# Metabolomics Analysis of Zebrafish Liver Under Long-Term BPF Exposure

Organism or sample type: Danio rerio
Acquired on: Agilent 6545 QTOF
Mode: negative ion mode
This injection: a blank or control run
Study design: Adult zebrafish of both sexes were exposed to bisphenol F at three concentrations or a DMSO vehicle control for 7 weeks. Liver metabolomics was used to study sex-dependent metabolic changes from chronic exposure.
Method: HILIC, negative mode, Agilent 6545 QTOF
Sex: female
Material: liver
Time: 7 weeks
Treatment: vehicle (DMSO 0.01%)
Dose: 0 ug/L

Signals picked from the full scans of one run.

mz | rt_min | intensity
115.1 | 8.55 | 4.2e2
85.0 | 8.70 | 2.5e2
105.9 | 8.78 | 3.2e2
87.0 | 8.85 | 3.0e2
145.1 | 8.88 | 3.9e2
89.0 | 8.88 | 3.1e2
293.2 | 8.91 | 3.1e2
87.0 | 9.08 | 3.0e2
145.0 | 9.11 | 2.2e2
302.1 | 9.23 | 3.7e2
121.0 | 9.33 | 2.7e2
256.2 | 9.48 | 2.8e2
293.2 | 9.49 | 3.1e2
191.0 | 9.58 | 2.9e2
293.1 | 9.64 | 3.5e2
293.0 | 9.82 | 3.0e2
238.9 | 9.86 | 3.6e2
293.1 | 9.91 | 2.9e2
191.0 | 9.92 | 2.9e2
339.9 | 10.19 | 2.6e2
292.9 | 10.21 | 3.1e2
191.0 | 10.27 | 3.2e2
143.1 | 10.37 | 2.6e2
256.2 | 10.40 | 3.0e2
293.2 | 10.79 | 3.6e2
143.1 | 10.95 | 2.5e2
87.0 | 11.00 | 3.0e2
157.0 | 11.08 | 2.6e2
115.1 | 11.10 | 4.0e2
293.1 | 11.10 | 3.4e2
194.9 | 11.20 | 2.6e2
250.0 | 11.25 | 3.5e2
256.2 | 11.27 | 2.8e2
194.9 | 11.42 | 2.5e2
256.2 | 11.43 | 3.2e2
143.1 | 11.43 | 3.0e2
293.0 | 11.58 | 3.1e2
293.2 | 11.85 | 4.3e2
293.1 | 11.93 | 3.5e2
256.2 | 11.93 | 2.7e2
310.9 | 12.03 | 4.3e2
293.0 | 12.06 | 2.8e2
115.1 | 12.28 | 3.4e2
293.1 | 12.33 | 3.4e2
293.1 | 12.53 | 3.5e2
115.1 | 12.59 | 3.0e2
293.2 | 12.64 | 3.5e2
133.0 | 12.74 | 3.2e2
157.0 | 12.83 | 2.5e2
310.9 | 12.86 | 3.7e2
293.0 | 13.04 | 2.9e2
293.1 | 13.14 | 3.1e2
293.1 | 13.26 | 3.3e2
293.2 | 13.36 | 3.6e2
115.1 | 13.49 | 3.2e2
97.0 | 13.75 | 4.3e2
97.0 | 13.90 | 4.1e2
156.9 | 13.94 | 4.5e2
115.1 | 14.00 | 3.5e2
97.0 | 14.07 | 4.1e2
97.0 | 14.48 | 4.3e2
97.0 | 14.70 | 4.5e2
97.0 | 15.26 | 4.0e2
174.0 | 15.31 | 2.7e2
97.0 | 15.45 | 3.4e2
325.0 | 16.03 | 3.4e2
958.0 | 16.11 | 3.0e2
85.0 | 16.18 | 2.9e2
246.0 | 16.18 | 2.9e2
183.0 | 16.19 | 3.3e2
196.0 | 16.23 | 3.1e2
265.0 | 16.24 | 3.3e2
325.0 | 16.58 | 2.8e2
984.0 | 16.59 | 3.5e2
281.0 | 16.64 | 2.8e2
491.0 | 16.69 | 2.5e2
103.0 | 16.71 | 3.1e2
325.0 | 16.88 | 3.3e2
265.0 | 16.88 | 2.8e2
281.0 | 16.89 | 2.9e2
183.0 | 16.93 | 2.8e2
196.0 | 17.01 | 3.7e2
445.0 | 17.01 | 3.6e2
85.0 | 17.11 | 2.6e2
246.0 | 17.29 | 2.9e2
196.0 | 17.61 | 2.6e2
246.0 | 17.69 | 3.1e2
103.0 | 17.79 | 3.6e2
246.0 | 17.93 | 2.8e2
281.0 | 18.01 | 3.2e2
491.0 | 18.08 | 3.0e2
325.0 | 18.19 | 2.6e2
246.0 | 18.28 | 2.6e2
196.0 | 18.34 | 3.2e2
325.0 | 18.49 | 2.5e2
103.0 | 18.53 | 3.0e2
249.0 | 18.64 | 4.0e2
246.0 | 18.68 | 2.9e2
85.0 | 18.88 | 2.9e2
103.0 | 18.90 | 3.0e2
